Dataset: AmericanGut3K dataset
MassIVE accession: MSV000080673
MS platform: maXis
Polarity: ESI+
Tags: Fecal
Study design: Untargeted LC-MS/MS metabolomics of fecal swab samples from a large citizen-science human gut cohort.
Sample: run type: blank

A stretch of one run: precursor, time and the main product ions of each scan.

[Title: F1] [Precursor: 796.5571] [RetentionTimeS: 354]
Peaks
796.5463=999
427.0101=236
343.2315=226
287.0954=264
273.0191=245
227.1250=217
212.9130=236
189.0929=283
175.1290=217
117.0647=254
END

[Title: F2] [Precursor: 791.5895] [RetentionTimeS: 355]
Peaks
791.5987=999
774.5971=389
533.0289=363
502.9865=311
491.1456=324
462.9655=285
376.9743=324
142.9457=545
118.0952=480
117.0890=649
END

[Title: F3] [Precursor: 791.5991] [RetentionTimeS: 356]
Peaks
791.5935=618
727.9351=227
674.3238=264
438.2021=236
428.9820=264
233.1749=354
190.0162=218
175.1309=999
147.1135=272
117.0933=291
END

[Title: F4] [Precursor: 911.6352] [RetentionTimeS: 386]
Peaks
911.6217=999
907.6888=117
887.8069=80
866.9735=80
574.9956=74
387.2782=74
301.1991=92
245.0322=77
219.1234=89
140.0729=94
END

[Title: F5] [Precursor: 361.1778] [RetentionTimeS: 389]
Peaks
361.1757=999
306.8575=106
292.0617=83
256.8652=77
197.0897=63
187.0746=63
97.0985=80
97.0563=77
96.0150=157
80.9474=97
END

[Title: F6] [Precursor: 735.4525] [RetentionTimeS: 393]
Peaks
735.4465=999
731.5242=90
694.9853=99
690.4468=152
666.9276=90
464.0036=87
235.0917=142
233.1516=130
121.0278=80
87.0409=93
END

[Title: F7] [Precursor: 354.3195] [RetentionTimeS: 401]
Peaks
354.3166=472
349.3135=100
333.2968=98
332.3006=403
331.3027=999
313.2911=178
256.8185=81
131.0862=142
95.0151=92
89.0412=105
END

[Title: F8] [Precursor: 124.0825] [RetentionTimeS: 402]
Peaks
124.0861=999
124.0351=181
123.1142=61
END

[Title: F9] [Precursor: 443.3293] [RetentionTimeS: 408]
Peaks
443.3330=999
421.8836=59
380.0065=73
375.3468=47
334.0587=64
318.8972=53
172.9123=50
134.0341=78
END

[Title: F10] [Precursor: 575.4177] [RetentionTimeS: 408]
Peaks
575.4175=999
573.3777=104
537.6996=59
528.3618=50
264.8856=67
255.0233=92
242.2884=271
149.0921=104
107.9675=53
END

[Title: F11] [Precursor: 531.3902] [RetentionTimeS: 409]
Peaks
531.3891=999
529.8597=44
529.3055=49
500.9742=52
489.9814=59
388.0556=81
315.2410=72
193.0987=69
121.0994=67
80.9459=138
END

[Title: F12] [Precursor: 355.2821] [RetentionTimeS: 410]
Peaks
355.2798=999
349.3045=73
333.2974=63
331.3047=363
313.2972=229
147.0808=86
131.0896=147
117.0756=68
95.0150=94
75.0252=65
END

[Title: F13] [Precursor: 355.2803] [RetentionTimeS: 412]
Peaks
355.2792=999
332.2972=91
331.3004=357
313.2955=95
310.3113=42
147.0777=50
135.0834=83
113.0773=67
77.0034=78
75.0248=60
END

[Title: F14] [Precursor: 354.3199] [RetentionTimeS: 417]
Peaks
354.3192=493
332.3047=154
331.3024=999
314.2957=110
313.2903=156
147.0839=92
135.0852=147
131.0903=95
117.0720=71
75.0249=97
END

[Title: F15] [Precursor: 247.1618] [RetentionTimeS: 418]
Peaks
247.1650=199
229.1445=81
221.1440=46
125.0888=140
124.0849=999
121.1015=65
115.0209=100
END

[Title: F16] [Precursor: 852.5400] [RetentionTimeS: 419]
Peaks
852.5489=999
849.4974=388
805.5512=482
783.7133=329
724.6105=435
383.2012=564
352.9471=493
348.8405=352
285.0790=411
115.9605=411
END

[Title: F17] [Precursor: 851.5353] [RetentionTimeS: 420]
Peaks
851.5369=999
808.5487=82
805.5341=121
767.1412=113
474.2880=82
415.2284=87
314.0648=87
196.0534=92
107.9667=92
87.0425=214
END

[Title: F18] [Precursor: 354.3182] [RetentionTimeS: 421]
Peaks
354.3178=452
333.3068=169
332.3066=297
331.2990=999
331.1530=155
313.2909=693
147.0822=201
131.0893=155
113.0788=292
77.0054=246
END

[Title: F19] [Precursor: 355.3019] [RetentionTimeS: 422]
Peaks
333.2954=63
331.3015=999
313.2873=257
131.0897=65
117.0744=138
107.0524=59
99.0618=186
89.0392=59
77.0024=109
75.0247=136
END

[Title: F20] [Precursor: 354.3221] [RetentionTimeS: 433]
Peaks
354.3190=282
338.3429=373
332.3006=311
331.2999=999
313.2899=344
303.2775=160
131.0870=193
117.0733=172
95.0143=246
85.0986=166
END

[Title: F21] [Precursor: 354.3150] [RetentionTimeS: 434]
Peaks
349.3123=111
338.3393=102
331.3034=999
313.2890=238
311.2972=70
147.0811=94
131.0884=113
113.0755=94
81.0689=61
77.0043=87
END

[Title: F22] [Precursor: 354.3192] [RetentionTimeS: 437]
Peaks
354.3185=643
349.3033=63
338.3471=74
333.2987=90
332.3008=102
331.3042=999
331.2610=73
313.2935=398
295.2724=64
147.0860=193
END

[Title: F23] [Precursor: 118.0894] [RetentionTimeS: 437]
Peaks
118.0858=999
101.0556=61
END

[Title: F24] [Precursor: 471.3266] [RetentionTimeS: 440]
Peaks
471.3238=999
455.3288=63
450.8295=78
423.8116=61
348.7531=61
303.8377=100
216.9251=65
195.9335=65
118.0855=67
90.9737=65
END

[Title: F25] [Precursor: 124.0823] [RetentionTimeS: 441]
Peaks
124.0858=999
111.1346=32
97.0616=71
END

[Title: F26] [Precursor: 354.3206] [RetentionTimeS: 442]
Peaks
354.3168=417
349.3122=102
333.3057=86
332.3052=144
331.3019=999
313.2918=228
131.0869=179
85.0985=89
77.0048=113
75.0246=120
END

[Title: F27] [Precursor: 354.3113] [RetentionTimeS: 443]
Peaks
349.3163=195
333.3049=156
332.3043=379
331.2986=999
314.2896=151
127.0923=132
117.0753=149
113.0781=118
95.0167=409
77.0035=221
END

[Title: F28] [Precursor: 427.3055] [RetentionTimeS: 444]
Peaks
427.3031=999
424.9442=37
386.1584=48
346.7286=48
345.0653=46
326.2723=81
277.1373=46
233.1772=51
213.0759=46
186.0968=60
END

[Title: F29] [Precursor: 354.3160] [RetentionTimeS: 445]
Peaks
354.3190=668
338.3340=148
332.3071=408
331.3023=999
314.2904=151
313.2925=328
147.0836=180
99.0616=145
77.0034=148
75.0259=250
END

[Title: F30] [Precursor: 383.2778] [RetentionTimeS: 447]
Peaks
383.2738=999
381.3518=51
347.2819=54
305.8445=51
248.1357=54
157.0308=80
143.0135=112
117.0734=47
109.0993=51
87.0396=63
END

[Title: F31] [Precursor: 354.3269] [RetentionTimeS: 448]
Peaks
352.3627=139
349.3134=286
333.3110=268
332.3101=364
331.3006=999
313.2904=572
131.0877=501
117.0747=286
113.0790=262
99.0627=170
END

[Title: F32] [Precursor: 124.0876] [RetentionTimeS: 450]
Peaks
124.0862=999
124.0366=133
123.0845=36
END

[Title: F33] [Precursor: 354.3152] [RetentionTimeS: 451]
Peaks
354.3179=453
349.3150=158
332.2931=107
331.3038=999
314.2884=107
313.2944=346
145.0986=89
131.0873=209
117.0727=150
95.0146=77
END

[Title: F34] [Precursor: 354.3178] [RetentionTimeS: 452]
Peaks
354.3162=488
332.3000=226
331.3031=999
313.2873=268
131.0880=169
127.0911=80
117.0725=141
93.0320=96
77.0025=87
75.0246=163
END

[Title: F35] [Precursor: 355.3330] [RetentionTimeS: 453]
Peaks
333.3080=73
332.3047=288
331.3015=999
314.2919=127
313.2885=153
295.2733=63
107.0486=73
99.0672=71
77.0049=156
75.0243=85
END

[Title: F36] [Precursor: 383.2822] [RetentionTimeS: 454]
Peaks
381.3263=683
336.1774=634
247.1233=780
216.0774=999
196.1305=780
143.0132=609
END

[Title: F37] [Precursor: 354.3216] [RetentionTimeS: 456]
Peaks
354.3174=848
349.3150=233
332.3040=306
331.3044=999
313.2921=412
147.0793=90
131.0871=169
111.0609=92
99.0616=97
77.0040=92
END

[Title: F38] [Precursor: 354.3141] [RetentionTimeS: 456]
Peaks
354.3163=583
349.3122=170
333.3100=91
332.3066=295
331.3023=999
314.2966=134
313.2915=176
253.2856=91
118.0746=89
103.0554=92
END

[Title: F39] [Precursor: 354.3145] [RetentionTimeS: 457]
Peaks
354.3158=598
349.3134=178
332.3027=241
331.3027=999
313.2894=186
149.0971=72
147.0818=99
107.0517=72
95.0137=91
77.0050=111
END

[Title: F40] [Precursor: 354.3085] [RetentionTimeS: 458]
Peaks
332.2941=199
331.3041=999
313.2906=691
131.0909=161
129.0723=111
117.0713=171
99.0621=185
93.0380=139
77.0029=151
75.0273=135
END

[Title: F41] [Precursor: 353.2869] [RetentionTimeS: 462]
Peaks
353.2872=136
331.3011=999
329.2944=156
313.2923=175
145.1055=140
131.0882=221
117.0721=149
95.0159=133
77.8929=133
77.0050=198
END

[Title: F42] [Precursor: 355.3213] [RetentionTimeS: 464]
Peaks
349.3088=136
332.3057=222
331.2995=999
313.2951=264
282.8518=111
149.0993=103
117.0694=233
99.0618=158
95.0138=233
79.0197=103
END

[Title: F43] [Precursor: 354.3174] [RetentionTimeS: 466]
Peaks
354.3177=321
349.3129=181
332.3099=385
331.3024=999
313.2926=279
165.0867=161
131.0874=238
127.0946=181
117.0757=218
113.0767=244
END

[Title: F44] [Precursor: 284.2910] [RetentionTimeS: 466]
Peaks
284.2943=999
260.8762=113
249.1870=45
242.2909=53
190.8795=61
158.1511=177
116.1049=76
87.0420=47
85.0585=76
END

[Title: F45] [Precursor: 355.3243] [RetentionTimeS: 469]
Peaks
353.2895=90
349.3134=125
332.3089=163
331.3013=999
313.2905=332
147.0812=121
129.0717=111
99.0620=149
77.0040=151
75.0246=105
END

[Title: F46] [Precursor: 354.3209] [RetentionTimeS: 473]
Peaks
354.3180=591
349.3116=60
333.2988=57
332.3046=332
331.3020=999
313.2933=160
129.0730=74
127.9791=55
99.0603=95
77.0045=56
END

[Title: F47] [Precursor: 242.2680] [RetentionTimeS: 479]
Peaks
204.1029=193
177.1572=313
142.1506=289
85.1010=999
END

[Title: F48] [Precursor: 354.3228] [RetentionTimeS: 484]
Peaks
354.3176=545
349.3082=160
332.3026=380
331.3017=999
313.2910=602
117.0730=387
113.0771=134
97.0458=144
95.0154=148
77.0050=271
END

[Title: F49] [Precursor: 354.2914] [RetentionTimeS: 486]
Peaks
332.3045=189
331.3018=999
313.2908=546
149.0952=152
147.0824=146
131.0869=114
117.0723=264
95.0142=112
77.0029=328
75.0250=403
END

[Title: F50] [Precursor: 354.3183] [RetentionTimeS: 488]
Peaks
354.3194=429
349.3148=159
333.3029=131
332.3056=135
331.3000=999
313.2881=189
147.0882=107
131.0868=209
117.0741=223
95.0134=140
END

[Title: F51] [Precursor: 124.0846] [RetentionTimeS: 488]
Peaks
124.0854=999
114.9425=39
99.9458=43
84.0447=117
END

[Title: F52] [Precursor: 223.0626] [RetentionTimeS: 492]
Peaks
223.0606=816
214.9649=197
209.0377=217
209.0096=632
205.1939=272
200.9713=999
196.9707=211
190.9977=340
182.9605=380
119.0464=204
END

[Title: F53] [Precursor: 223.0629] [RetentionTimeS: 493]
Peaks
223.0635=999
210.0099=639
209.0083=789
207.0341=899
163.0425=310
159.9492=679
151.0297=320
150.1369=360
137.9628=440
91.9472=340
END

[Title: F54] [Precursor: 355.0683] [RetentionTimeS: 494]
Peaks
332.3486=93
332.3030=145
331.3067=999
313.2913=130
295.2818=86
290.6803=74
149.1011=89
135.0816=140
125.0785=113
77.0057=175
END

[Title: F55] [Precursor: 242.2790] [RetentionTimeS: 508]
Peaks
242.2814=999
159.1125=33
85.1007=116
END

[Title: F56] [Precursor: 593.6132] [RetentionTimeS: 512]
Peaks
591.3477=143
429.2892=85
327.3270=115
311.3125=212
310.3100=999
309.3272=262
157.1328=76
117.0917=212
99.0802=200
87.0428=110
END

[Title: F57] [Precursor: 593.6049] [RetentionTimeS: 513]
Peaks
593.5996=758
327.3334=157
311.3143=149
310.3092=999
233.1773=90
199.1214=86
177.1150=77
175.1300=166
117.0901=103
115.0757=93
END

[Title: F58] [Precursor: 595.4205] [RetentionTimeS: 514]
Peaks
593.5958=694
327.3364=307
311.3135=338
310.3094=999
309.3279=115
282.2787=115
233.1750=208
117.0895=529
99.0790=253
87.0423=155
END

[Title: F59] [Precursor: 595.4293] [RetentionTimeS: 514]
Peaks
593.5979=515
327.3356=209
312.3115=66
311.3171=84
310.3113=999
309.3262=71
291.2173=57
285.0082=84
117.0895=197
99.0813=66
END

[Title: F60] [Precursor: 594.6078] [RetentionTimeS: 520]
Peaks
594.6050=166
384.7439=40
355.0609=45
328.3483=49
327.3346=162
311.3144=203
310.3089=999
309.3275=127
190.9044=51
87.0427=67
END

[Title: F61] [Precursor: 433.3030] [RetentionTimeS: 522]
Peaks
433.2988=999
281.0999=89
232.9914=109
229.0056=102
212.9986=94
198.9978=235
197.0112=161
195.9983=113
178.9989=155
98.9827=239
END

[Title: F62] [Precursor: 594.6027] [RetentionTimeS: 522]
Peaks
594.5999=241
328.3371=89
327.3369=172
311.3159=181
310.3090=999
309.3228=230
184.8846=50
176.1297=78
117.0730=55
87.0449=99
END

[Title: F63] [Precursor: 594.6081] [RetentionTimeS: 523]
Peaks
327.3365=317
311.3145=141
310.3107=999
309.3293=162
195.1465=61
175.1344=65
154.1153=91
117.0895=120
99.0811=121
91.0562=82
END

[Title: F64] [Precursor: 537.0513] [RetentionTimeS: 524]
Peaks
299.3236=135
299.2960=177
283.2801=197
282.2795=999
269.0047=93
251.1815=93
247.8569=115
227.1341=113
223.0589=118
215.1444=141
END

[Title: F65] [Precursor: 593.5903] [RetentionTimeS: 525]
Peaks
452.9137=51
434.2994=45
355.0758=95
328.3363=54
327.3331=174
311.3134=95
310.3102=999
309.3228=129
154.1102=41
87.0427=73
END

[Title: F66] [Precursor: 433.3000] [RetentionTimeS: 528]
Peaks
433.2950=999
281.1071=177
247.0110=115
229.0029=273
213.0058=221
205.0177=123
197.0124=270
178.9993=120
129.1100=109
98.9842=156
END

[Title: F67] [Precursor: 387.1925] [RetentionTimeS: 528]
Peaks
385.3670=507
385.2573=626
341.1970=999
339.3393=358
286.7991=433
247.1592=298
225.0405=343
185.0921=373
147.1144=477
99.0428=343
END

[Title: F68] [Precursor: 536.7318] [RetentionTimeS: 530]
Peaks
419.2213=94
363.0482=97
283.2855=155
282.2791=999
281.3126=155
256.2239=88
186.1138=88
175.1337=132
137.1080=127
108.0847=99
END

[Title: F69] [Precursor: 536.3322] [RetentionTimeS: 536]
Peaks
495.3036=178
477.2960=430
421.2267=486
365.1645=182
282.2831=999
281.2912=545
266.9989=209
253.0438=351
147.1173=205
117.0886=217
END

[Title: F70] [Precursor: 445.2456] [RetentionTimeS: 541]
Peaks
443.2999=927
443.2407=999
443.1915=500
427.2852=446
415.3501=446
340.6588=624
337.1588=464
276.0832=624
165.9057=660
137.0965=624
END

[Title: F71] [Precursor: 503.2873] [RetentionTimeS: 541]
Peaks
503.2829=999
501.3396=130
501.3111=146
458.2841=79
457.2746=168
456.2481=95
444.3308=70
133.0634=70
119.0798=82
117.0908=92
END

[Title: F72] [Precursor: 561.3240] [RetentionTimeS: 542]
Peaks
561.3256=999
559.5204=205
559.3854=811
327.3411=163
310.3080=217
309.3400=106
186.1237=126
139.0627=111
115.0703=108
81.0301=97
END

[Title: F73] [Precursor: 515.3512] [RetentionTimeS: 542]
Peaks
515.3561=999
513.5057=104
435.2184=94
330.8305=110
291.0557=84
282.1940=80
256.2580=117
190.9001=100
185.1553=77
90.9724=97
END

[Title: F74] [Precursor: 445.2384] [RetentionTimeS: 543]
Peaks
445.2395=999
443.3360=214
443.2866=142
443.1515=78
430.0912=97
387.1918=75
359.4388=111
352.7910=75
215.1305=69
137.1326=72
END

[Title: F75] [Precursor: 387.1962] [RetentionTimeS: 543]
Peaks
387.1980=999
385.2458=329
385.1568=43
385.0677=54
341.1936=97
END

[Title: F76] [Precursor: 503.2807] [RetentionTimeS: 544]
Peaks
503.2854=999
501.3328=133
457.2689=136
415.2793=67
400.2404=127
399.2363=61
359.2145=70
187.1519=61
102.1261=75
101.0577=67
END

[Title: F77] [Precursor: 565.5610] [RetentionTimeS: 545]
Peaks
565.5642=999
327.3295=297
311.3081=259
310.3144=716
309.3291=220
299.3101=223
283.2858=250
282.2783=859
175.1297=283
117.0918=245
END

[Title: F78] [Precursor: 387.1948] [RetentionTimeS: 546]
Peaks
387.1983=999
385.2567=225
385.2245=181
341.1895=121
284.1608=101
223.0683=52
178.8789=69
174.9882=52
167.0637=69
END

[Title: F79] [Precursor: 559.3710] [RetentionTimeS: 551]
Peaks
559.3775=999
515.3138=160
389.8342=83
282.2711=148
280.1530=92
206.1429=77
191.8794=74
190.1512=71
173.1145=95
87.0406=160
END

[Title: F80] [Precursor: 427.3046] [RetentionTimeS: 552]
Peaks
427.2996=999
407.1621=43
383.3503=84
381.3404=44
371.2285=73
291.2097=55
289.1795=41
117.0873=112
111.0423=48
88.0730=63
END

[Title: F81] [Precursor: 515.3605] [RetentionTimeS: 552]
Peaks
515.3557=999
513.2873=72
512.5112=82
512.4710=77
459.2721=72
413.8424=82
336.8729=65
191.9030=67
98.0943=67
87.0428=62
END

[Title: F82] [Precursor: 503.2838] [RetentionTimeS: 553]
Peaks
503.2799=999
501.3631=94
457.2869=185
423.4153=58
296.9755=53
250.2310=63
180.2176=53
175.0524=66
163.9100=66
123.0084=73
END

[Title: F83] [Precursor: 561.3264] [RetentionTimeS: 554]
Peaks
561.3246=197
559.5176=47
559.3791=204
327.3383=131
311.3189=49
310.3100=932
309.3280=143
299.3062=156
282.2796=999
281.2927=165
END

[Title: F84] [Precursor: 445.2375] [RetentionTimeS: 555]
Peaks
445.2376=999
443.3383=380
429.0866=72
399.2354=155
375.0494=85
359.0302=58
274.9360=70
257.1490=46
193.0813=52
133.0833=68
END

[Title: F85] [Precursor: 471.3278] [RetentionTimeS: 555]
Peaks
471.3283=999
469.3538=72
468.4761=88
411.2824=88
211.0463=107
209.0799=113
207.0635=69
141.0679=82
106.0479=110
102.0664=120
END

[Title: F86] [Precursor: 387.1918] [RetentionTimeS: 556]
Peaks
387.1964=999
385.2495=262
344.2710=79
322.8167=76
297.9111=68
206.0801=76
179.1006=98
135.1127=79
98.9823=90
95.0870=90
END

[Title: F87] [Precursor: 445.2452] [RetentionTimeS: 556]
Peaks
443.3328=999
443.2988=512
443.2046=160
400.2397=307
399.2489=525
366.0565=179
359.0335=288
324.9966=179
117.0886=205
87.0437=186
END

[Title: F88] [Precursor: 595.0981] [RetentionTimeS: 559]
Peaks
593.5920=428
311.3152=177
310.3090=999
309.3215=188
215.1490=177
186.1269=237
175.1306=320
117.0927=188
115.0752=160
87.0424=225
END

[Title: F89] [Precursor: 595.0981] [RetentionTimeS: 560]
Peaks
352.0387=207
327.3318=199
310.3088=999
273.1800=174
261.1626=161
244.1634=288
240.8843=229
233.1755=262
175.1321=461
117.0892=542
END

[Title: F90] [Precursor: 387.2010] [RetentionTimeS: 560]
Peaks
387.1979=999
385.3378=89
385.2549=562
358.1780=80
341.1971=175
339.3449=67
239.0768=73
225.0411=89
142.1239=93
95.0828=77
END

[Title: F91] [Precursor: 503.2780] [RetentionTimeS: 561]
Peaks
503.2818=999
501.3372=216
500.3613=56
496.8382=56
478.3971=83
363.8620=72
360.3123=72
333.1906=64
181.9486=56
146.1127=88
END

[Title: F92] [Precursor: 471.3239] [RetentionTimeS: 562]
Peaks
471.3255=999
469.3220=167
469.1215=59
429.2212=93
396.0649=95
225.0371=77
222.2263=62
157.0848=75
137.1280=75
83.0122=77
END

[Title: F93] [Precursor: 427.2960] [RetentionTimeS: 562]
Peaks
427.3007=999
425.2202=63
425.1904=73
355.1249=60
354.3494=97
327.0615=63
194.9289=71
147.1180=76
133.0963=58
90.9745=58
END

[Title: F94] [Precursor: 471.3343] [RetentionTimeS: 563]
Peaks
471.3297=999
469.3528=100
469.3184=100
468.3238=70
433.2575=70
432.2385=79
370.7854=87
307.1083=65
213.0579=70
90.9758=70
END

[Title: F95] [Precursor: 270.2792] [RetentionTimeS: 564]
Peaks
270.2792=999
230.1485=86
221.8940=89
209.9819=43
124.0854=86
123.0788=91
111.1154=52
83.0860=50
END

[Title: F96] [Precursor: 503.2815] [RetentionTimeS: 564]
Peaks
503.2848=999
501.3407=189
501.1688=71
500.3673=76
458.2744=97
385.8061=92
275.1599=110
240.0199=74
232.9611=113
107.0840=79
END

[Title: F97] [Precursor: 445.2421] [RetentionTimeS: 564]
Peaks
445.2425=999
443.3382=520
443.2834=158
371.2369=105
353.2375=42
341.1914=134
286.9674=76
203.1782=42
194.1207=68
END

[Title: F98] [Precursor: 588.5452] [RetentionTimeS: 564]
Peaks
588.5528=999
586.0508=175
297.7186=62
291.2133=58
250.0009=53
169.1293=53
157.1205=58
146.1136=59
117.0898=186
115.0720=64
END

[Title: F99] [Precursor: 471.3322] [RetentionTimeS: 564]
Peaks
471.3275=999
469.3200=113
444.8045=120
424.2963=100
384.9807=100
284.8156=106
203.1385=96
201.0692=96
143.8700=103
132.1056=103
END

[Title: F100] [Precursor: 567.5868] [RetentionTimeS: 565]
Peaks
565.5679=861
327.3380=168
311.3149=189
310.3098=999
309.3253=121
300.3087=35
299.3050=186
283.2819=139
282.2787=784
281.2956=108
END

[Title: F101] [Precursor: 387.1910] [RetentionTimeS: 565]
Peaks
385.3569=174
385.2976=180
385.2545=999
341.1818=264
339.3457=291
295.3168=222
142.1298=174
130.9940=146
94.0619=208
83.0830=229
END

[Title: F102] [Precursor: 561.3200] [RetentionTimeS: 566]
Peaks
561.3274=276
559.5139=129
559.3853=320
327.3370=135
310.3094=999
309.3240=126
299.3042=165
283.2793=79
282.2774=941
281.2915=175
END

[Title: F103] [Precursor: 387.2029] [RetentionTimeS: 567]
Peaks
385.4610=191
385.2544=999
385.1704=121
382.3776=179
342.2021=115
341.1955=202
274.1730=104
262.8313=133
162.9982=121
149.1287=231
END

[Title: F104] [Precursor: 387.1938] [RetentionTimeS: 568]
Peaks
387.1964=999
385.2558=240
385.0756=54
371.2570=47
341.2108=64
340.3425=122
339.3450=49
284.8134=72
260.0791=49
133.0991=54
END

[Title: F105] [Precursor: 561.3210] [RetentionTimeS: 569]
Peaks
559.5227=91
559.3833=392
515.3152=111
457.2886=59
327.3375=224
310.3093=999
299.3035=139
283.2826=89
282.2766=736
281.2934=73
END

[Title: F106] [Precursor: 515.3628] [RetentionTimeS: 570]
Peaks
512.5016=675
469.3011=800
393.3464=649
352.1418=724
229.1272=699
215.1907=949
204.1556=774
193.1403=999
190.8945=699
112.0879=749
END

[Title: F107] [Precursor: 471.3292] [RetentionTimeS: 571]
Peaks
471.3297=999
434.9391=50
425.3273=56
414.2211=59
401.1913=53
341.1865=59
140.0649=64
121.0990=78
107.0839=78
END

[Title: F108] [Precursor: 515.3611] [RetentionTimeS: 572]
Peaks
515.3538=999
513.3423=96
512.5027=110
363.0689=60
247.0087=69
171.1385=69
171.0119=65
134.0877=143
133.0999=63
99.1147=76
END

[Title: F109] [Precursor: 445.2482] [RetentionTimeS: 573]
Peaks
443.3302=999
443.2964=512
430.0744=219
399.2347=256
341.1880=177
316.1407=213
235.2169=171
177.0340=171
110.8663=195
81.0706=171
END

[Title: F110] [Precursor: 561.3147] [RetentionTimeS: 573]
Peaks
559.5152=215
559.3793=560
559.1395=81
310.3085=999
309.3282=140
283.2933=62
282.2782=956
281.2956=157
232.1683=58
87.0412=87
END

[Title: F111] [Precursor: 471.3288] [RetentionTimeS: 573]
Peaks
471.3293=999
468.3159=120
409.2755=109
393.1192=91
363.8979=82
334.1982=82
243.2867=71
193.0604=62
162.9017=85
145.9884=94
END

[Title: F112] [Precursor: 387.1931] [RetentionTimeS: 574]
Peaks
387.1973=999
385.2561=327
385.1513=69
342.1916=78
341.1879=71
295.1855=52
233.0520=52
225.0440=100
223.0437=52
139.1087=52
END

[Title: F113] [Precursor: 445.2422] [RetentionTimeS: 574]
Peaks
445.2407=999
443.3969=55
443.3264=228
443.1414=48
428.9932=48
399.2653=51
399.2266=270
388.2155=49
342.2050=49
133.0991=61
END

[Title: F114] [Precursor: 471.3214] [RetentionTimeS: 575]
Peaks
469.4399=905
469.3828=999
469.3451=749
468.3730=843
427.2750=781
413.1994=843
388.1268=874
365.3307=749
207.1023=999
162.1385=999
END

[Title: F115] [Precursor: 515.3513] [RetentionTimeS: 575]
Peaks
515.3541=999
513.5037=85
513.3561=67
481.0815=81
473.3306=67
471.3380=101
469.3144=96
256.2739=72
176.1006=67
150.0538=67
END

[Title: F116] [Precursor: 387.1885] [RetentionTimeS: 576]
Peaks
385.3450=258
385.2579=999
385.1697=124
341.1943=489
339.3439=371
322.3175=124
307.1798=134
225.0424=220
208.9110=118
171.1138=124
END

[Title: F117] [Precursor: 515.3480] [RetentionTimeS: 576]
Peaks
515.3544=999
513.5090=87
355.1907=77
308.8267=72
284.2650=72
256.0629=77
252.1859=85
197.1540=72
98.9841=85
75.0968=74
END

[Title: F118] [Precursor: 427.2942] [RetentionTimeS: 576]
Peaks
386.9822=428
309.9104=475
309.3118=571
234.1692=547
157.0493=761
139.0723=475
129.9719=737
121.0287=690
99.1188=999
86.0973=547
END
